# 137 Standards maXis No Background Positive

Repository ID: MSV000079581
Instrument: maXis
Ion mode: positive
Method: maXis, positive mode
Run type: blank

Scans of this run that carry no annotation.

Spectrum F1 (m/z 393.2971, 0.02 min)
#1 393.2981; 9
#2 379.2474; 7
#3 347.1859; 5
#4 335.3311; 3
#5 329.1744; 4
#6 319.1497; 2
#7 312.0970; 2
#8 309.1500; 3
#9 308.9977; 2
#10 305.1716; 3
#11 295.0539; 2
#12 268.9811; 2
#13 255.0935; 2
#14 244.9072; 2
#15 237.0731; 3
#16 233.1062; 3
#17 209.0484; 11
#18 193.0537; 3
#19 180.9811; 2
#20 168.0882; 3
#21 167.0331; 10
#22 165.0379; 3
#23 163.1633; 2
#24 161.0006; 3
#25 159.1257; 4
#26 157.1159; 2
#27 150.0273; 10
#28 149.0236; 100
#29 136.0736; 2
#30 135.0228; 3
#31 130.9651; 3
#32 121.0347; 3
#33 119.0874; 2
#34 98.9579; 2
#35 97.9460; 3
#36 95.0869; 5

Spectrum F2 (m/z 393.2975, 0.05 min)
#1 393.2968; 8
#2 377.3150; 3
#3 365.1971; 4
#4 349.1956; 3
#5 347.1899; 5
#6 330.1800; 3
#7 329.1809; 4
#8 327.1658; 4
#9 311.1663; 3
#10 310.2560; 2
#11 309.1480; 3
#12 308.1516; 3
#13 293.1392; 3
#14 267.1054; 2
#15 253.0909; 3
#16 211.0752; 3
#17 209.0465; 11
#18 199.1437; 2
#19 193.0542; 4
#20 177.0286; 3
#21 171.1239; 3
#22 167.0333; 5
#23 166.0503; 2
#24 163.1177; 3
#25 158.0968; 2
#26 153.0953; 2
#27 151.0280; 4
#28 150.0274; 13
#29 149.0235; 100
#30 147.1235; 3
#31 145.9916; 2
#32 136.9935; 2
#33 121.0302; 3
#34 116.9644; 3
#35 109.1038; 3
#36 83.0905; 2

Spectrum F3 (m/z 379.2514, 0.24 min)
#1 377.2914; 8
#2 356.1982; 10
#3 355.1944; 11
#4 313.1981; 8
#5 293.1361; 24
#6 287.1814; 9
#7 279.1099; 8
#8 277.1460; 11
#9 253.1855; 7
#10 247.0580; 7
#11 239.0591; 7
#12 237.1602; 8
#13 232.0730; 16
#14 215.0029; 8
#15 211.0667; 12
#16 211.0414; 12
#17 210.0505; 22
#18 209.0480; 100
#19 201.0247; 8
#20 198.0329; 7
#21 195.0521; 9
#22 194.0546; 20
#23 193.9625; 8
#24 193.0522; 27
#25 189.0957; 7
#26 183.0175; 9
#27 175.1452; 8
#28 165.0018; 8
#29 157.0984; 7
#30 145.1192; 9
#31 135.0042; 8
#32 123.1124; 7
#33 107.0838; 9
#34 97.0138; 8
#35 73.0942; 9
#36 52.0702; 7

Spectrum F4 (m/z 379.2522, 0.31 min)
#1 352.8755; 11
#2 335.1674; 11
#3 334.8799; 10
#4 334.2581; 11
#5 313.1272; 10
#6 306.8792; 10
#7 295.1327; 11
#8 294.1393; 10
#9 293.1393; 11
#10 286.7877; 11
#11 258.0741; 11
#12 250.0966; 10
#13 234.0390; 10
#14 232.0767; 19
#15 229.9996; 10
#16 226.0528; 12
#17 212.9995; 9
#18 211.0496; 14
#19 210.0466; 18
#20 209.0487; 100
#21 204.0873; 10
#22 197.1932; 11
#23 195.0538; 19
#24 194.9190; 9
#25 193.0561; 63
#26 192.9756; 10
#27 179.0182; 10
#28 169.0371; 16
#29 157.1037; 10
#30 151.0312; 10
#31 149.0069; 13
#32 148.9931; 11
#33 138.1430; 12
#34 135.1176; 12
#35 112.0614; 12
#36 81.0715; 12

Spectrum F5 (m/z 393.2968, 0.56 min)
#1 393.2992; 11
#2 380.2585; 3
#3 365.1916; 6
#4 347.1940; 4
#5 330.1764; 3
#6 329.1764; 4
#7 327.1614; 7
#8 325.1519; 4
#9 295.1660; 3
#10 293.1404; 4
#11 261.0681; 3
#12 253.0903; 3
#13 243.0650; 3
#14 227.0330; 4
#15 209.0474; 10
#16 194.0564; 3
#17 193.0532; 9
#18 185.0468; 4
#19 167.0354; 3
#20 162.9929; 3
#21 158.0189; 3
#22 157.1057; 4
#23 151.0256; 3
#24 150.0263; 7
#25 149.0233; 100
#26 141.8898; 3
#27 136.9304; 3
#28 125.9875; 3
#29 121.0283; 8
#30 116.9686; 3
#31 116.0565; 3
#32 98.9538; 4
#33 85.0277; 3
#34 82.0138; 4
#35 81.0695; 3
#36 73.0635; 3

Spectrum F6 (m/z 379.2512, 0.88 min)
#1 360.9917; 10
#2 356.1841; 11
#3 331.2222; 10
#4 324.0446; 10
#5 315.2306; 10
#6 300.8532; 11
#7 293.1432; 17
#8 286.9595; 10
#9 272.8882; 10
#10 269.2239; 17
#11 257.2477; 12
#12 251.1781; 13
#13 239.0379; 11
#14 233.0752; 18
#15 232.0745; 15
#16 211.1005; 11
#17 211.0672; 10
#18 210.0461; 14
#19 209.0480; 100
#20 208.1131; 10
#21 206.9990; 11
#22 201.1349; 12
#23 195.0521; 11
#24 193.0537; 31
#25 190.0101; 11
#26 183.0181; 10
#27 171.0130; 10
#28 158.0671; 10
#29 155.0125; 11
#30 151.0212; 11
#31 147.0054; 10
#32 129.0679; 10
#33 110.1064; 12
#34 109.1034; 11
#35 98.9540; 10
#36 95.0831; 14

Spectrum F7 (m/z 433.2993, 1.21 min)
#1 433.2972; 25
#2 431.3851; 12
#3 393.3001; 17
#4 297.0966; 13
#5 285.0773; 14
#6 283.0858; 18
#7 281.1015; 16
#8 267.0936; 12
#9 257.9042; 12
#10 249.0793; 19
#11 249.0332; 12
#12 247.0145; 18
#13 233.0150; 12
#14 231.0144; 15
#15 229.9999; 12
#16 229.0020; 100
#17 226.8862; 13
#18 214.9850; 25
#19 213.0099; 36
#20 211.9922; 16
#21 210.9927; 18
#22 198.9954; 35
#23 197.0110; 48
#24 196.9819; 16
#25 195.9982; 21
#26 194.9951; 50
#27 180.9810; 32
#28 179.0024; 79
#29 171.0206; 13
#30 164.9836; 27
#31 161.0016; 14
#32 159.1154; 12
#33 158.9664; 13
#34 137.1328; 13
#35 109.1030; 13
#36 107.0837; 14

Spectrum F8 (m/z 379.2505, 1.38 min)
#1 379.2474; 12
#2 295.1323; 9
#3 293.1446; 19
#4 277.1492; 9
#5 248.8736; 8
#6 246.0124; 8
#7 232.0739; 18
#8 228.0799; 8
#9 226.0399; 8
#10 225.0428; 12
#11 213.0573; 8
#12 212.0685; 15
#13 211.0421; 29
#14 210.0504; 19
#15 209.0765; 9
#16 209.0482; 100
#17 207.0411; 10
#18 204.0822; 8
#19 195.0465; 12
#20 193.0513; 37
#21 183.0730; 8
#22 179.0248; 8
#23 174.0157; 8
#24 170.1069; 8
#25 169.0378; 8
#26 152.0099; 10
#27 151.1533; 9
#28 149.0587; 10
#29 148.9106; 11
#30 140.1407; 10
#31 137.0125; 8
#32 131.0833; 8
#33 130.1564; 7
#34 114.0905; 8
#35 98.9560; 9
#36 97.1057; 13

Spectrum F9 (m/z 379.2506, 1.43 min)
#1 375.2209; 11
#2 362.8216; 11
#3 342.8719; 11
#4 318.2233; 11
#5 311.1302; 11
#6 293.1361; 11
#7 291.1060; 13
#8 284.8146; 11
#9 273.2690; 12
#10 253.1064; 13
#11 250.9415; 11
#12 238.0980; 11
#13 233.0939; 11
#14 232.0747; 33
#15 211.0454; 19
#16 210.0497; 24
#17 209.0486; 100
#18 205.0204; 12
#19 199.1463; 12
#20 195.0527; 27
#21 194.9466; 11
#22 193.0546; 40
#23 187.1473; 15
#24 179.0526; 11
#25 174.0026; 11
#26 171.0105; 11
#27 137.0050; 12
#28 133.1031; 13
#29 132.9838; 12
#30 130.9787; 12
#31 123.1367; 12
#32 109.1031; 13
#33 105.0320; 11
#34 101.0612; 11
#35 84.9619; 12
#36 75.0808; 15

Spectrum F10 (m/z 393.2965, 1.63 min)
#1 393.2956; 13
#2 357.2052; 4
#3 348.1943; 4
#4 347.1860; 5
#5 345.2051; 4
#6 329.1694; 4
#7 327.1581; 5
#8 325.1457; 4
#9 303.1916; 5
#10 268.0069; 4
#11 267.1257; 4
#12 266.9308; 4
#13 264.1675; 4
#14 254.8330; 4
#15 239.1789; 4
#16 239.0775; 4
#17 216.9340; 5
#18 209.0482; 12
#19 202.9997; 5
#20 202.9600; 4
#21 193.0545; 7
#22 189.0410; 4
#23 187.0075; 4
#24 167.0323; 5
#25 151.0628; 4
#26 150.0262; 14
#27 149.0235; 100
#28 123.0176; 4
#29 122.0274; 4
#30 121.0303; 4
#31 116.9872; 4
#32 116.9665; 12
#33 107.0891; 4
#34 99.0409; 5
#35 93.0699; 5
#36 82.9455; 6

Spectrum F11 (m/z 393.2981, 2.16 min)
#1 393.2992; 16
#2 368.2458; 4
#3 347.1880; 6
#4 329.1779; 7
#5 327.8743; 5
#6 327.1696; 6
#7 311.1735; 6
#8 307.1320; 7
#9 293.1435; 8
#10 277.1543; 4
#11 240.8764; 4
#12 236.1606; 5
#13 234.1182; 4
#14 231.2194; 4
#15 229.0691; 4
#16 212.8343; 4
#17 211.0746; 7
#18 209.0795; 6
#19 209.0477; 10
#20 193.0538; 7
#21 190.0431; 4
#22 167.0370; 5
#23 164.9152; 4
#24 156.9890; 4
#25 151.0526; 4
#26 150.0257; 11
#27 149.0229; 100
#28 148.9861; 4
#29 136.1271; 4
#30 130.9948; 6
#31 121.1025; 5
#32 119.0810; 4
#33 117.0656; 4
#34 116.9667; 7
#35 109.0244; 4
#36 81.0734; 5

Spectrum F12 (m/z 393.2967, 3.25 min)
#1 393.2982; 10
#2 365.1915; 6
#3 348.1888; 5
#4 347.1866; 5
#5 331.2113; 3
#6 329.1765; 4
#7 328.1937; 3
#8 323.3427; 3
#9 311.1838; 3
#10 309.8806; 4
#11 307.1346; 4
#12 299.9358; 3
#13 295.2104; 4
#14 293.1475; 4
#15 287.2686; 3
#16 271.9163; 3
#17 247.0858; 3
#18 240.9281; 3
#19 226.0380; 4
#20 223.1082; 4
#21 209.0465; 9
#22 192.9447; 3
#23 187.1474; 3
#24 186.9884; 3
#25 181.1252; 7
#26 174.9345; 3
#27 169.0376; 4
#28 159.1179; 3
#29 158.9925; 3
#30 151.0271; 3
#31 150.0272; 12
#32 149.0235; 100
#33 133.1006; 3
#34 121.1023; 3
#35 116.0565; 4
#36 93.0717; 3

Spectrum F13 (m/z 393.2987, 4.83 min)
#1 393.2985; 30
#2 390.1782; 3
#3 347.1971; 6
#4 329.1755; 7
#5 327.1717; 4
#6 325.1602; 3
#7 295.1981; 4
#8 292.9753; 3
#9 285.1310; 3
#10 281.1744; 3
#11 265.0836; 3
#12 253.8286; 4
#13 243.1436; 3
#14 232.8943; 3
#15 223.1597; 3
#16 209.0496; 5
#17 199.1750; 3
#18 194.9694; 3
#19 185.0667; 3
#20 179.1010; 3
#21 179.0515; 3
#22 173.1374; 4
#23 173.0264; 3
#24 167.0338; 5
#25 159.0310; 3
#26 155.1440; 3
#27 150.0253; 11
#28 149.0234; 100
#29 142.9985; 3
#30 133.1041; 4
#31 124.1296; 3
#32 121.0275; 4
#33 116.9690; 3
#34 99.0531; 3
#35 97.1021; 3
#36 95.0852; 4

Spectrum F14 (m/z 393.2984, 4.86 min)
#1 393.2990; 31
#2 332.2201; 4
#3 330.0775; 5
#4 329.1763; 5
#5 327.1601; 5
#6 313.9721; 4
#7 309.1497; 5
#8 307.1392; 4
#9 283.1235; 4
#10 278.0653; 4
#11 253.0786; 5
#12 237.0904; 4
#13 233.0213; 3
#14 211.9913; 4
#15 183.0358; 4
#16 181.0536; 4
#17 173.0132; 4
#18 172.1175; 4
#19 170.9851; 4
#20 167.0340; 10
#21 162.9834; 4
#22 151.0287; 4
#23 150.0272; 24
#24 149.0240; 100
#25 145.0166; 4
#26 143.0887; 4
#27 136.0738; 4
#28 135.0058; 4
#29 134.9745; 4
#30 133.1022; 5
#31 131.0830; 4
#32 124.0343; 4
#33 109.0992; 4
#34 103.0113; 4
#35 97.9678; 4
#36 97.1040; 5

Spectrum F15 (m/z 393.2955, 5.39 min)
#1 393.2970; 31
#2 347.2392; 4
#3 347.1828; 11
#4 336.8422; 5
#5 329.1791; 8
#6 327.1619; 6
#7 326.9590; 4
#8 325.1462; 6
#9 315.1374; 6
#10 314.2100; 5
#11 313.1713; 5
#12 311.1757; 4
#13 281.1672; 4
#14 281.1319; 4
#15 271.0969; 5
#16 263.0887; 4
#17 261.2025; 5
#18 227.0266; 5
#19 217.0124; 5
#20 212.9812; 4
#21 209.0478; 4
#22 198.9662; 4
#23 193.0548; 8
#24 185.0088; 4
#25 175.1446; 5
#26 173.0070; 5
#27 170.0571; 4
#28 165.0012; 4
#29 161.1401; 5
#30 153.0232; 5
#31 151.0330; 5
#32 150.0298; 6
#33 149.0234; 100
#34 123.1209; 5
#35 121.0649; 5
#36 121.0321; 10

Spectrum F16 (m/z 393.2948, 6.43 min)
#1 393.2948; 26
#2 364.2030; 8
#3 347.1870; 11
#4 332.9198; 6
#5 330.1817; 8
#6 329.1782; 34
#7 327.1562; 9
#8 311.1723; 7
#9 307.1376; 7
#10 287.1327; 9
#11 281.1693; 7
#12 276.1273; 6
#13 263.1848; 7
#14 263.0898; 7
#15 256.1980; 7
#16 256.0930; 7
#17 255.0951; 8
#18 241.9835; 6
#19 238.9133; 7
#20 232.9469; 6
#21 230.9699; 7
#22 228.1387; 6
#23 219.2138; 8
#24 210.0519; 6
#25 185.1327; 7
#26 174.9864; 9
#27 171.0693; 8
#28 167.0359; 6
#29 150.0247; 26
#30 149.0223; 100
#31 148.0257; 6
#32 144.0928; 6
#33 132.9602; 6
#34 126.9886; 8
#35 122.0838; 6
#36 99.0798; 8

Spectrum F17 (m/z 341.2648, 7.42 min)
#1 341.2646; 100
#2 339.2833; 17
#3 323.2312; 9
#4 322.2415; 10
#5 317.8743; 9
#6 316.8826; 9
#7 310.1141; 10
#8 295.1616; 9
#9 275.9557; 10
#10 272.8669; 15
#11 268.1163; 10
#12 259.1403; 10
#13 251.0316; 9
#14 241.1340; 10
#15 235.1490; 11
#16 225.1580; 9
#17 222.1494; 11
#18 221.1283; 10
#19 207.0349; 10
#20 196.0464; 10
#21 191.1726; 11
#22 190.9912; 10
#23 179.0808; 13
#24 176.9723; 13
#25 173.0904; 9
#26 171.8660; 10
#27 166.9448; 8
#28 149.9415; 20
#29 139.1370; 12
#30 133.9272; 11
#31 131.9285; 11
#32 129.0874; 10
#33 104.9505; 15
#34 99.0128; 15
#35 98.9594; 9
#36 95.0825; 8

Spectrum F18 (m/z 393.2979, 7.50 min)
#1 393.2964; 40
#2 375.2252; 9
#3 373.1871; 8
#4 372.1931; 9
#5 371.1903; 12
#6 365.2004; 14
#7 364.3497; 8
#8 351.1624; 11
#9 348.2380; 9
#10 347.1860; 14
#11 329.1826; 19
#12 327.1624; 14
#13 325.1512; 12
#14 307.1321; 12
#15 275.1655; 8
#16 234.9310; 8
#17 230.1203; 8
#18 209.0491; 8
#19 199.0260; 12
#20 189.0140; 11
#21 181.1444; 9
#22 172.9907; 8
#23 172.1225; 8
#24 161.9924; 9
#25 150.0264; 14
#26 149.1973; 9
#27 149.0233; 100
#28 145.0164; 8
#29 144.9566; 8
#30 128.9641; 8
#31 118.9422; 8
#32 107.0614; 9
#33 106.0743; 10
#34 100.9674; 8
#35 97.1019; 9
#36 86.9562; 9

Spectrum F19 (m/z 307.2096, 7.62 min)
#1 307.2096; 9
#2 259.9027; 7
#3 240.1166; 6
#4 239.1098; 8
#5 223.1116; 9
#6 221.1001; 11
#7 218.8666; 6
#8 205.1429; 5
#9 200.8576; 8
#10 189.0213; 6
#11 173.0107; 11
#12 172.0138; 19
#13 171.0139; 100
#14 156.9991; 7
#15 155.0187; 50
#16 154.0047; 5
#17 153.0021; 71
#18 149.9428; 6
#19 149.1454; 6
#20 139.9902; 11
#21 138.9889; 6
#22 138.0068; 7
#23 137.9671; 6
#24 137.0079; 50
#25 134.9904; 6
#26 134.8443; 7
#27 131.9284; 9
#28 127.0515; 6
#29 123.9914; 6
#30 123.0369; 6
#31 123.0110; 11
#32 122.0172; 17
#33 121.0119; 46
#34 119.0003; 9
#35 111.9639; 7
#36 54.0773; 5

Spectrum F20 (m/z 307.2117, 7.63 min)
#1 244.9621; 5
#2 239.1115; 9
#3 228.9057; 6
#4 223.1183; 5
#5 221.1040; 8
#6 218.8680; 10
#7 205.1063; 7
#8 203.0956; 7
#9 189.0197; 7
#10 173.0139; 18
#11 172.9917; 6
#12 172.0134; 29
#13 171.0140; 100
#14 169.0323; 5
#15 159.0425; 5
#16 157.9979; 5
#17 156.9979; 19
#18 156.0201; 10
#19 155.0195; 68
#20 154.9966; 10
#21 154.0042; 14
#22 153.0456; 5
#23 153.0027; 84
#24 142.0792; 6
#25 139.0062; 11
#26 138.9883; 12
#27 138.0102; 19
#28 137.0082; 76
#29 127.1168; 5
#30 123.0109; 6
#31 122.9935; 5
#32 122.0125; 11
#33 121.0128; 90
#34 119.9947; 5
#35 118.9958; 7
#36 104.9809; 9

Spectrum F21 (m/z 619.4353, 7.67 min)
#1 619.4365; 100
#2 480.8095; 11
#3 475.9869; 10
#4 462.7871; 9
#5 456.2671; 11
#6 456.0297; 10
#7 434.8140; 11
#8 422.9903; 11
#9 408.6769; 14
#10 384.9824; 9
#11 375.7937; 14
#12 365.2441; 11
#13 363.2333; 10
#14 336.3098; 9
#15 335.2607; 11
#16 329.0472; 9
#17 325.2718; 10
#18 297.2380; 9
#19 292.9259; 10
#20 254.9465; 9
#21 250.1698; 10
#22 249.1081; 10
#23 245.0491; 10
#24 241.0511; 10
#25 235.0732; 13
#26 234.9239; 13
#27 233.0598; 9
#28 218.9231; 10
#29 209.0912; 12
#30 187.0369; 11
#31 165.0217; 10
#32 135.1124; 10
#33 133.0912; 9
#34 121.0671; 14
#35 116.9683; 12
#36 90.0660; 16

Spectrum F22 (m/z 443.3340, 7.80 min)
#1 443.3323; 100
#2 384.3750; 9
#3 377.1098; 11
#4 367.1585; 9
#5 349.1170; 14
#6 345.8360; 9
#7 341.2245; 10
#8 341.1694; 14
#9 328.2299; 10
#10 316.1801; 10
#11 280.1269; 12
#12 272.8614; 14
#13 271.1467; 9
#14 269.1014; 12
#15 259.2470; 17
#16 258.8950; 11
#17 256.0911; 11
#18 252.1488; 10
#19 241.8736; 10
#20 233.1878; 9
#21 231.1311; 9
#22 216.0651; 10
#23 214.9999; 10
#24 203.9098; 9
#25 198.9751; 10
#26 177.1623; 13
#27 167.0585; 10
#28 163.1447; 9
#29 160.0019; 9
#30 149.0731; 10
#31 141.9610; 12
#32 134.9995; 11
#33 131.1151; 10
#34 125.9608; 13
#35 119.0841; 10
#36 116.9857; 10

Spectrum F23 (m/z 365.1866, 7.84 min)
#1 338.1607; 16
#2 337.1668; 37
#3 319.1563; 100
#4 302.1436; 26
#5 301.1450; 43
#6 299.1320; 64
#7 297.1156; 36
#8 283.1324; 64
#9 281.1175; 35
#10 279.1018; 42
#11 263.0967; 15
#12 241.0974; 15
#13 233.0979; 12
#14 231.0792; 18
#15 215.0373; 13
#16 191.0108; 12
#17 189.0388; 11
#18 189.0058; 18
#19 179.0503; 25
#20 177.0440; 15
#21 170.9905; 20
#22 167.0325; 12
#23 165.0380; 12
#24 160.9988; 17
#25 158.9909; 12
#26 155.9290; 12
#27 134.9738; 20
#28 131.0852; 12
#29 130.9848; 17
#30 118.9460; 12
#31 116.0542; 13
#32 112.9708; 12
#33 98.9620; 13
#34 97.9712; 14
#35 93.0716; 12
#36 88.9319; 13

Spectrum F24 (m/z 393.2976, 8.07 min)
#1 393.2979; 36
#2 374.1399; 8
#3 347.1858; 9
#4 345.1951; 8
#5 327.1613; 10
#6 326.1628; 8
#7 309.1521; 13
#8 309.1259; 9
#9 307.1378; 12
#10 295.0437; 8
#11 272.9078; 8
#12 270.0992; 9
#13 263.9958; 9
#14 256.1010; 8
#15 234.1423; 9
#16 227.0155; 9
#17 224.9953; 9
#18 213.0604; 10
#19 209.0528; 9
#20 197.9991; 9
#21 194.9468; 8
#22 191.8606; 8
#23 186.0276; 9
#24 167.0388; 8
#25 158.0018; 9
#26 155.0026; 10
#27 153.0928; 9
#28 150.0257; 14
#29 149.0234; 100
#30 139.9691; 8
#31 139.9268; 9
#32 134.0981; 8
#33 125.0235; 9
#34 121.0990; 8
#35 116.0032; 8
#36 98.9738; 8

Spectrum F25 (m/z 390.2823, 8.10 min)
#1 369.3911; 8
#2 365.1909; 10
#3 349.2179; 7
#4 347.1897; 7
#5 337.1757; 7
#6 329.1756; 11
#7 329.1134; 6
#8 327.1669; 18
#9 297.0789; 6
#10 288.8483; 6
#11 267.2104; 7
#12 257.2858; 6
#13 250.9960; 7
#14 229.0659; 6
#15 227.9603; 7
#16 224.9267; 6
#17 219.0475; 7
#18 213.0081; 7
#19 201.1743; 8
#20 190.9346; 6
#21 189.8813; 7
#22 187.1479; 7
#23 186.9234; 6
#24 169.0405; 8
#25 167.0341; 9
#26 162.0530; 6
#27 157.0118; 7
#28 155.0001; 7
#29 149.0232; 100
#30 140.9492; 7
#31 132.0914; 9
#32 129.0523; 12
#33 116.9838; 8
#34 113.9646; 8
#35 111.0471; 8
#36 101.0597; 17

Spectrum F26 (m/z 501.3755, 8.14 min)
#1 501.3759; 100
#2 476.3358; 3
#3 463.2033; 3
#4 455.0632; 3
#5 436.7740; 2
#6 432.1456; 3
#7 431.7366; 2
#8 408.7503; 2
#9 402.6761; 2
#10 381.0152; 2
#11 365.3059; 2
#12 361.8036; 3
#13 347.2365; 2
#14 329.1852; 3
#15 328.8174; 2
#16 311.3034; 3
#17 311.2614; 2
#18 306.8405; 2
#19 304.8241; 3
#20 281.9933; 3
#21 280.8328; 3
#22 270.1395; 2
#23 266.8301; 2
#24 258.8824; 3
#25 250.9666; 2
#26 230.9620; 2
#27 220.8604; 2
#28 216.9896; 3
#29 208.8820; 3
#30 188.0011; 3
#31 182.9412; 2
#32 177.1080; 2
#33 166.0094; 3
#34 161.1078; 2
#35 158.9676; 3
#36 153.0090; 3

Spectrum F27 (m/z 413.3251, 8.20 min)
#1 413.3234; 100
#2 397.3930; 4
#3 391.9837; 4
#4 309.8084; 4
#5 301.1386; 6
#6 281.8739; 5
#7 278.9744; 4
#8 278.8081; 4
#9 275.8917; 4
#10 274.9416; 4
#11 250.9846; 4
#12 234.9221; 4
#13 230.9838; 4
#14 223.9740; 4
#15 223.1150; 6
#16 222.9487; 4
#17 222.9191; 5
#18 221.1506; 4
#19 183.1055; 6
#20 170.9692; 5
#21 165.1145; 4
#22 163.0138; 4
#23 149.1391; 4
#24 142.0348; 4
#25 141.9519; 4
#26 135.1270; 5
#27 125.0748; 4
#28 119.0919; 4
#29 109.0992; 5
#30 107.9705; 6
#31 105.0694; 4
#32 99.0807; 4
#33 98.9759; 5
#34 96.0860; 4
#35 76.8901; 4
#36 74.0936; 4

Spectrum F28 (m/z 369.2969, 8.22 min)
#1 369.2950; 100
#2 347.2473; 13
#3 343.8181; 14
#4 338.2819; 14
#5 331.2041; 17
#6 327.1639; 13
#7 313.2317; 12
#8 313.1050; 12
#9 283.0924; 14
#10 239.0341; 12
#11 230.8832; 14
#12 224.0327; 16
#13 207.0671; 12
#14 203.0929; 12
#15 203.0249; 13
#16 184.9929; 14
#17 182.0977; 12
#18 177.1316; 15
#19 168.9730; 17
#20 161.9818; 13
#21 161.1353; 18
#22 157.0134; 22
#23 156.9811; 13
#24 153.0285; 12
#25 151.0162; 12
#26 149.0777; 12
#27 149.0366; 16
#28 131.0513; 13
#29 129.0641; 21
#30 127.0048; 12
#31 121.9670; 15
#32 119.0905; 17
#33 109.1009; 14
#34 101.0571; 12
#35 97.9714; 17
#36 83.0142; 17

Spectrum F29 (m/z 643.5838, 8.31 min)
#1 643.5816; 34
#2 641.4659; 12
#3 517.9041; 12
#4 487.2244; 8
#5 459.2349; 9
#6 407.2961; 13
#7 394.3094; 11
#8 392.3097; 20
#9 391.3021; 73
#10 374.2915; 8
#11 339.3235; 8
#12 294.8477; 9
#13 294.1241; 8
#14 207.1836; 10
#15 189.0264; 9
#16 186.1594; 9
#17 173.0060; 8
#18 172.0152; 16
#19 171.0141; 100
#20 158.9944; 11
#21 157.9958; 11
#22 156.9993; 9
#23 155.0178; 30
#24 154.0023; 17
#25 153.0039; 71
#26 139.0127; 10
#27 137.0075; 57
#28 135.0290; 16
#29 132.9832; 8
#30 125.9915; 9
#31 122.9905; 11
#32 122.0168; 11
#33 121.9675; 8
#34 121.0126; 36
#35 98.9771; 8
#36 80.9476; 8

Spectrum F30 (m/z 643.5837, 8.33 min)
#1 643.5852; 31
#2 535.7174; 11
#3 490.7552; 10
#4 473.0470; 9
#5 433.8320; 10
#6 407.2986; 15
#7 392.3074; 41
#8 391.3033; 63
#9 373.2984; 12
#10 345.1752; 10
#11 274.9993; 10
#12 256.8035; 10
#13 229.0018; 13
#14 189.0760; 11
#15 187.0287; 12
#16 174.0178; 12
#17 173.0101; 19
#18 172.0094; 9
#19 171.0132; 100
#20 166.0012; 10
#21 165.0906; 10
#22 157.0026; 11
#23 156.0208; 9
#24 155.0201; 12
#25 154.9984; 16
#26 154.9796; 10
#27 153.0020; 69
#28 139.0279; 10
#29 139.0051; 16
#30 138.0128; 16
#31 137.0090; 99
#32 124.0092; 10
#33 123.0092; 17
#34 121.0125; 29
#35 118.9958; 11
#36 82.9416; 9
